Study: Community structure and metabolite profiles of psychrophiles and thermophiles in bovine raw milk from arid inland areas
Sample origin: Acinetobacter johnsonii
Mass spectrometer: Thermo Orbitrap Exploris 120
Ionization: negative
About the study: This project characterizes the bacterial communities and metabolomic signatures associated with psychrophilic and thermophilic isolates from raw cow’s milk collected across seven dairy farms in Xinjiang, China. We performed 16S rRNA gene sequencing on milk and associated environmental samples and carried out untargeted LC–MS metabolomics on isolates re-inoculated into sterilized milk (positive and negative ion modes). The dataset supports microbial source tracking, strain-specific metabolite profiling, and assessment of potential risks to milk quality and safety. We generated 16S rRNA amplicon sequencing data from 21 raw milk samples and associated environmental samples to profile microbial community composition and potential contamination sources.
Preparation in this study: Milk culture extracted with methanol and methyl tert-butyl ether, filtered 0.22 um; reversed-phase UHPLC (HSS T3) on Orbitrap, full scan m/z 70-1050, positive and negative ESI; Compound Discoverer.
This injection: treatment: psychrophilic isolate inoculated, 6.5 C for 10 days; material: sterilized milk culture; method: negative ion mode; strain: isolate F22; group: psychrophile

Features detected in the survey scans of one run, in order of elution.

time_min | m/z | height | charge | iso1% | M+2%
4.90 | 642.0938 | 1.2e4 | - | - | -
4.90 | 187.1092 | 1.1e4 | - | - | -
4.91 | 265.1582 | 7.3e4 | 1 | 15 | -
4.91 | 126.0313 | 1.4e4 | - | - | -
4.91 | 443.0894 | 1.1e4 | - | - | -
4.91 | 211.0619 | 9.9e3 | - | - | -
4.91 | 270.1259 | 1.7e4 | - | - | -
4.91 | 249.1505 | 1.7e4 | - | - | -
4.91 | 386.9541 | 1.4e4 | - | - | -
4.91 | 450.9962 | 1.3e4 | - | - | -
4.91 | 118.9666 | 9.5e3 | - | - | -
4.92 | 474.9683 | 1.2e5 | 1 | 13 | -
4.92 | 101.0248 | 9.9e4 | - | - | -
4.92 | 651.1236 | 1.3e4 | - | - | -
4.92 | 274.8908 | 1.1e4 | - | - | -
4.92 | 213.0961 | 6.2e4 | - | - | -
4.92 | 715.1359 | 4.6e4 | 1 | 27 | -
4.92 | 346.9756 | 1.3e4 | - | - | -
4.92 | 173.0558 | 1.2e4 | - | - | -
4.92 | 234.8728 | 1.2e4 | - | - | -
4.92 | 139.9993 | 1.0e4 | - | - | -
4.92 | 805.5804 | 9.6e3 | - | - | -
4.93 | 287.2237 | 1.4e4 | - | - | -
4.93 | 423.2164 | 1.3e4 | - | - | -
4.93 | 131.0911 | 1.1e4 | - | - | -
4.93 | 791.3374 | 6.5e4 | 1 | 35 | -
4.93 | 374.2558 | 3.0e4 | 1 | 38 | -
4.93 | 170.0181 | 1.5e4 | - | - | -
4.93 | 276.9200 | 1.4e4 | - | - | -
4.93 | 177.0561 | 1.1e4 | - | - | -
4.94 | 277.1454 | 6.0e4 | 1 | 21 | -
4.94 | 316.0186 | 1.8e4 | - | - | -
4.94 | 216.9451 | 1.0e4 | - | - | -
4.94 | 137.0360 | 1.2e4 | - | - | -
4.94 | 194.8913 | 1.2e4 | - | - | -
4.95 | 212.0569 | 1.8e4 | - | - | -
4.95 | 255.8811 | 1.4e4 | - | - | -
4.95 | 269.1767 | 1.4e4 | - | - | -
4.95 | 466.0299 | 1.4e4 | - | - | -
4.95 | 180.0308 | 1.1e4 | - | - | -
